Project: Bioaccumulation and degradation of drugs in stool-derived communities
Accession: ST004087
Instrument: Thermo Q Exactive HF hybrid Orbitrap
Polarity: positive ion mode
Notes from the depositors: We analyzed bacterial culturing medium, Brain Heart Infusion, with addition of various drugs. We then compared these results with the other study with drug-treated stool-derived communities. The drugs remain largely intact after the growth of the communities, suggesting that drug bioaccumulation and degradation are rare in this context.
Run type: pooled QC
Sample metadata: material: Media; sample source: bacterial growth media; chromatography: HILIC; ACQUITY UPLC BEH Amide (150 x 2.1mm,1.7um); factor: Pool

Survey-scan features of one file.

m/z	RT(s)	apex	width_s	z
478.2649	25	1.0e6	3	-
510.2917	25	1.0e6	3	-
209.1537	25	1.0e6	4	-
85.0652	25	9.9e5	3	-
524.3064	25	9.6e5	2	-
153.1274	25	9.4e5	3	-
83.0496	25	9.3e5	2	-
367.2121	25	9.2e5	4	-
371.2066	25	8.8e5	3	-
343.1752	25	8.7e5	3	-
375.2012	25	6.9e5	2	-
215.1279	26	4.8e6	2	-
181.1223	26	4.7e6	4	-
382.2437	26	4.7e6	2	1
154.9903	26	4.5e6	7	-
289.1645	26	4.2e6	2	-
193.1700	26	4.2e6	2	-
131.0704	26	4.1e6	2	-
410.2388	26	4.1e6	3	-
218.1387	26	4.1e6	2	-
394.2440	26	4.0e6	3	1
125.0599	26	4.0e6	2	-
201.1122	26	3.8e6	2	-
294.1910	26	3.4e6	2	-
116.1436	26	3.2e6	2	-
364.1967	26	3.2e6	3	-
385.0262	26	2.9e6	2	-
111.0205	26	2.7e6	3	-
340.2387	26	2.6e6	1	-
243.1229	26	2.6e6	2	-
350.1812	26	2.5e6	2	-
227.1753	26	2.4e6	2	-
231.1227	26	2.4e6	2	-
280.1752	26	2.4e6	2	-
224.0117	26	2.2e6	6	-
179.1543	26	2.2e6	3	-
287.1489	26	2.1e6	3	-
366.2124	26	2.0e6	2	-
422.3476	26	1.8e6	2	-
231.0936	26	1.8e6	2	-
187.0965	26	1.8e6	3	-
143.0703	26	1.7e6	2	-
259.1542	26	1.7e6	2	-
110.5221	26	1.7e6	3	-
267.1857	26	1.6e6	1	-
393.1219	26	1.6e6	2	-
287.1854	26	1.5e6	3	-
181.1335	26	1.5e6	2	-
196.5916	26	1.5e6	2	-
112.0182	26	1.4e6	6	-
291.1801	26	1.4e6	2	-
264.1805	26	1.3e6	2	-
424.2545	26	1.3e6	2	-
170.1176	26	1.2e6	2	-
273.1333	26	1.2e6	2	-
181.0860	26	1.2e6	3	-
331.1754	26	1.1e6	2	-
452.2859	26	1.1e6	2	-
169.9773	26	1.0e6	7	-
512.3065	26	8.2e5	2	-
294.1548	26	7.5e5	3	-
317.1595	26	7.4e5	2	-
345.0534	26	5.0e6	3	-
398.2388	26	4.1e6	2	1
305.8995	26	3.9e6	3	-
167.1180	26	3.7e6	3	-
180.1019	26	2.9e6	3	-
258.1258	26	2.6e6	2	-
265.0972	26	2.5e6	2	-
330.9157	26	2.0e6	2	-
326.9202	26	1.9e6	2	-
210.1125	26	1.5e6	6	-
231.1128	26	1.4e6	2	-
430.2006	26	1.3e6	2	-
354.2124	26	1.2e6	2	-
414.2337	26	1.2e6	2	-
354.1111	26	1.1e6	1	-
468.2808	26	1.1e6	2	-
179.1179	26	1.1e6	2	-
303.1802	26	1.0e6	2	-
65.0061	26	9.8e5	3	-
140.0707	26	8.6e5	3	-
352.2329	26	2.9e6	3	-
284.1394	26	2.8e6	3	-
386.0801	26	2.2e6	3	-
456.2803	26	1.1e6	1	-
287.1966	26	9.1e5	1	-
144.0478	27	5.1e6	5	-
329.0254	27	3.8e6	3	-
90.0553	27	2.6e6	15	-
183.1129	27	1.9e6	7	-
370.0519	27	1.6e6	3	-
133.0761	27	1.2e6	3	-
158.0813	27	1.1e6	9	-
178.1227	27	1.1e6	1	-
107.0528	27	8.4e5	3	-
222.1488	27	8.0e5	2	-
108.0811	27	3.3e6	2	-
220.1446	27	2.0e6	3	-
124.0759	27	1.4e6	3	-
535.1496	27	1.2e6	2	-
151.0867	27	1.2e6	8	-
300.1707	27	7.4e5	2	-
104.0709	27	6.0e5	6	-
186.1126	27	5.1e5	3	-
114.0916	27	4.6e6	7	-
188.0931	27	2.3e6	2	-
140.1070	27	9.0e5	2	-
88.0761	27	6.7e5	5	-
120.0658	27	5.4e5	7	-
155.1180	27	4.3e5	3	-
162.0663	28	3.5e6	6	-
166.0863	28	2.6e6	17	-
239.9954	28	2.4e6	5	-
281.0221	28	2.3e6	5	1
385.9255	28	1.6e6	4	-
233.1035	28	1.2e6	2	-
130.0864	28	8.2e5	8	-
192.1020	28	7.6e5	8	-
266.0819	28	7.1e5	2	-
75.1003	28	5.0e5	3	-
150.0914	28	4.2e5	6	-
137.0001	28	4.0e5	5	-
147.9837	28	3.7e5	5	-
190.1187	28	3.6e5	3	-
89.0601	28	3.6e5	6	-
367.1067	28	3.5e5	5	-
140.0900	28	1.9e6	5	-
61.0402	28	1.4e6	7	-
201.9911	28	1.1e6	3	-
147.0918	28	9.9e5	2	-
248.1130	28	5.7e5	2	-
242.1388	28	3.8e5	3	-
124.0871	29	4.0e6	5	-
120.0446	29	2.5e6	2	-
138.0914	29	2.1e6	3	-
138.0551	29	1.5e6	5	-
136.1122	29	9.6e5	2	-
259.0167	29	7.5e5	2	-
201.1234	29	6.9e5	2	-
188.9786	29	4.1e5	6	-
288.1443	29	3.5e5	5	-
142.9621	29	3.3e5	4	-
240.1232	29	3.3e5	6	-
255.0765	29	2.8e6	2	-
199.1887	29	1.3e6	14	-
103.9559	29	8.7e5	6	-
135.0554	29	5.7e5	6	-
224.1282	29	4.7e5	2	-
341.9239	29	4.6e5	6	-
239.0114	29	4.1e5	4	-
680.4810	29	3.8e5	6	-
497.1953	29	3.3e5	2	-
315.1917	30	7.4e5	2	-
228.1231	30	6.4e5	5	-
232.1185	30	5.5e5	6	-
318.1549	30	4.7e5	4	-
317.2068	30	4.6e5	2	-
230.1751	30	4.3e5	2	-
70.0657	30	3.8e5	6	-
354.2387	30	7.8e5	3	-
207.1241	30	4.2e5	5	-
125.0711	30	4.2e6	9	1
197.0009	30	2.7e6	2	-
155.9743	30	1.5e6	2	-
301.1760	30	1.2e6	2	-
180.1595	30	8.6e5	8	-
199.0012	30	8.1e5	2	-
171.1493	30	7.5e5	8	-
327.1914	30	6.4e5	2	-
216.1596	30	6.3e5	2	-
297.0534	30	5.4e5	5	-
338.3420	30	3.9e5	5	-
231.0966	30	3.9e5	3	-
185.0809	31	2.1e6	2	-
196.0970	31	5.9e5	7	-
97.5147	31	3.9e5	4	-
156.0656	31	3.9e5	3	-
121.0651	31	3.4e5	2	-
99.5126	31	3.4e5	2	-
442.9836	31	3.4e5	2	-
214.1438	31	2.6e6	3	-
248.1494	31	1.6e6	2	-
303.0427	31	1.1e6	2	-
340.2234	31	7.7e5	2	-
253.1548	31	6.6e5	3	-
264.1596	31	5.7e5	2	-
384.3473	31	5.5e5	6	-
185.9890	31	5.1e5	6	-
158.1541	31	4.9e5	5	-
407.9466	31	4.4e5	2	-
333.1920	31	4.2e5	5	-
312.0907	31	4.2e5	2	-
231.1229	31	3.4e5	4	-
202.1439	32	5.1e6	2	1
164.0707	32	2.2e6	2	-
111.0205	32	1.4e6	6	-
89.5072	32	9.4e5	6	-
215.0851	32	8.3e5	4	-
287.1603	32	5.0e5	4	-
472.2755	32	4.2e5	3	-
92.0373	32	3.7e5	4	-
86.0969	32	3.8e6	15	1
121.0762	32	1.3e6	6	-
166.0975	32	1.2e6	3	-
120.0810	32	9.4e5	9	-
112.0182	32	7.0e5	3	-
109.0226	32	6.3e5	5	-
170.0813	32	4.3e5	7	-
258.1337	32	3.5e5	5	-
515.2446	32	4.1e6	2	1
257.1861	32	3.6e6	3	1
356.2546	32	3.0e6	2	1
169.0972	32	2.3e6	2	-
271.2018	32	1.7e6	2	-
144.1020	32	1.5e6	6	-
236.1283	32	1.4e6	3	-
285.1441	32	1.3e6	2	-
116.0708	32	1.3e6	9	-
155.0816	32	1.1e6	4	-
185.1285	32	1.1e6	7	-
239.1391	32	9.6e5	2	-
398.2271	32	9.6e5	2	-
209.1286	32	7.7e5	8	-
390.2382	32	7.3e5	2	-
312.0642	32	6.6e5	2	-
171.1129	32	6.3e5	2	-
141.0005	32	6.3e5	7	-
212.1282	32	6.2e5	3	-
326.2077	32	5.6e5	2	-
291.1706	32	5.3e5	3	-
211.1079	32	4.9e5	4	-
300.1346	32	4.8e5	4	-
142.1228	32	4.0e5	6	-
292.1391	32	4.0e5	4	-
181.0972	33	4.1e6	4	1
234.1337	33	2.9e6	2	-
80.0249	33	2.7e6	1	-
128.0708	33	1.9e6	8	-
188.1282	33	1.6e6	2	-
306.1547	33	1.2e6	9	-
188.0741	33	1.2e6	7	-
275.1391	33	1.1e6	3	-
342.2389	33	1.0e6	2	-
243.1704	33	8.5e5	3	-
200.1283	33	8.1e5	3	-
116.0821	33	6.7e5	2	-
279.1706	33	5.9e5	2	-
273.1446	33	5.5e5	2	-
126.0915	33	5.2e5	7	-
299.1604	33	4.8e5	2	-
324.1918	33	4.8e5	2	-
217.1072	33	4.6e5	6	-
265.1549	33	4.4e5	2	-
239.1490	33	4.1e5	2	-
237.1235	33	4.0e5	7	-
300.2018	33	3.8e5	2	-
321.1813	33	3.7e5	2	-
223.1078	33	3.7e5	3	-
484.2757	33	3.7e5	2	-
185.0744	33	3.5e5	2	-
229.1548	33	3.5e5	2	-
361.0483	33	3.3e6	2	-
152.0343	33	1.6e6	2	-
169.0609	33	1.3e6	2	-
230.1389	33	1.0e6	2	-
233.9884	33	5.1e5	3	-
222.1126	33	3.7e5	2	-
117.0060	34	3.6e6	1	-
326.0860	34	3.4e6	1	-
128.5139	34	3.3e6	1	-
196.9567	34	2.6e6	2	-
217.9772	34	2.6e6	4	-
301.2122	34	1.7e6	1	-
167.0816	34	1.5e6	2	-
328.0825	34	1.3e6	2	-
338.2105	34	5.3e5	4	-
241.0272	34	5.2e5	2	-
126.4943	34	3.9e6	1	-
135.4995	34	3.6e6	2	-
147.0075	34	3.3e6	1	-
175.9828	34	2.8e6	6	-
158.0635	34	1.3e6	3	-
198.1126	34	7.7e5	2	-
308.1342	34	7.4e5	2	-
252.1232	34	3.6e6	3	-
365.9031	34	2.3e6	3	-
319.1864	34	2.2e6	4	-
194.1541	34	2.0e6	117	-
112.0759	34	1.4e6	5	-
172.0969	34	9.7e5	6	-
98.0604	34	8.7e5	5	-
287.1967	35	4.1e6	4	-
134.9564	35	1.4e6	3	-
62.9905	35	3.8e6	7	-
221.9732	35	3.0e6	10	-
143.9902	35	2.7e6	4	-
97.0400	35	2.0e6	4	-
111.0636	35	1.9e6	2	-
156.9988	35	4.8e6	6	-
402.8903	35	4.1e6	5	-
178.0897	35	3.7e6	3	-
255.9631	35	2.8e6	6	-
165.5013	35	2.3e6	5	-
159.0391	36	5.0e6	4	-
63.0070	36	3.2e6	7	-
145.9857	36	3.2e6	3	-
153.9931	36	2.0e6	2	-
260.9561	36	2.0e6	5	-
101.0035	36	1.8e6	3	-
64.2396	36	9.8e5	3	-
254.9647	36	4.5e6	6	-
161.0268	36	2.4e6	5	-
257.9628	36	3.5e6	6	-
384.2130	37	3.1e6	7	-
246.1716	37	2.8e6	2	-
65.9941	37	2.8e6	7	-
274.1836	37	1.8e6	7	-
62.0190	38	4.6e6	6	-
157.5881	38	2.0e6	2	-
156.4853	38	1.9e6	2	-
81.0133	38	2.0e6	3	-
115.0505	38	1.7e6	4	-
138.0915	38	3.4e6	9	-
223.9685	38	1.3e6	6	-
146.0602	39	3.2e6	2	-
273.1809	39	1.5e6	4	-
204.1232	39	1.3e6	5	-
259.1655	39	1.2e6	6	-
162.0775	40	3.1e6	4	-
305.1707	40	2.7e6	8	-
186.0761	40	1.3e6	3	-
197.1286	40	1.6e6	3	-
336.1667	40	1.1e6	2	-
339.1374	41	2.8e6	3	-
147.0075	41	1.5e6	4	-
104.0710	41	1.1e6	3	-
90.0554	41	2.7e6	27	-
421.2450	41	1.1e6	3	-
188.0919	41	9.5e5	4	-
164.0931	41	9.4e5	2	-
218.1388	42	3.9e6	5	-
126.4943	42	1.7e6	4	-
378.0384	42	9.9e5	3	-
301.1184	42	9.0e5	5	-
233.0956	42	7.1e5	4	-
183.1129	42	4.8e6	7	-
154.0863	42	2.9e6	7	-
149.0711	42	2.7e6	4	-
80.0277	42	2.6e6	2	-
117.0060	42	2.3e6	6	-
108.0447	42	1.8e6	2	-
204.0867	42	9.4e5	3	-
208.0970	42	8.5e5	4	-
236.9628	43	5.1e6	5	-
379.2382	43	3.6e6	3	-
128.5139	43	2.6e6	5	-
207.1857	43	2.0e6	3	-
81.0312	43	9.5e5	3	-
227.1392	43	3.7e6	6	1
217.9773	43	1.8e6	8	-
372.2325	43	1.1e6	4	-
221.9682	43	1.1e6	6	-
111.0205	43	9.4e5	13	-
198.1127	43	8.4e5	6	-
236.0952	43	7.2e5	3	-
194.1177	43	5.4e5	2	-
196.9568	43	2.4e6	8	-
128.0708	43	2.1e6	6	-
199.9755	43	1.5e6	3	-
229.1549	43	1.3e6	4	-
172.0969	43	1.2e6	4	-
370.2337	43	8.0e5	7	-
260.9995	43	6.4e5	4	-
292.0303	43	5.6e5	3	-
201.1236	44	1.1e6	4	-
263.9991	44	8.4e5	2	-
331.9154	44	7.6e5	2	-
237.1234	44	6.7e5	2	-
368.9029	44	5.7e5	2	-
227.0115	44	5.6e5	2	-
291.1344	44	5.2e5	6	-
180.9420	44	5.1e5	4	-
224.1394	44	4.1e5	4	-
88.1125	44	3.6e6	9	-
173.1286	44	3.2e6	5	-
531.1563	44	1.4e6	3	1
309.1559	44	1.0e6	4	-
241.1700	44	9.1e5	4	-
168.0647	44	5.6e5	7	-
163.0867	44	5.5e5	6	-
296.0694	44	5.2e5	3	-
177.1024	44	4.6e5	5	-
257.1778	44	4.1e5	3	-
301.0486	45	6.1e5	3	-
342.0750	45	5.4e5	3	-
97.0400	45	4.1e5	8	-
124.0759	45	3.1e6	6	-
156.0656	45	2.6e6	3	-
211.1227	45	2.2e6	3	-
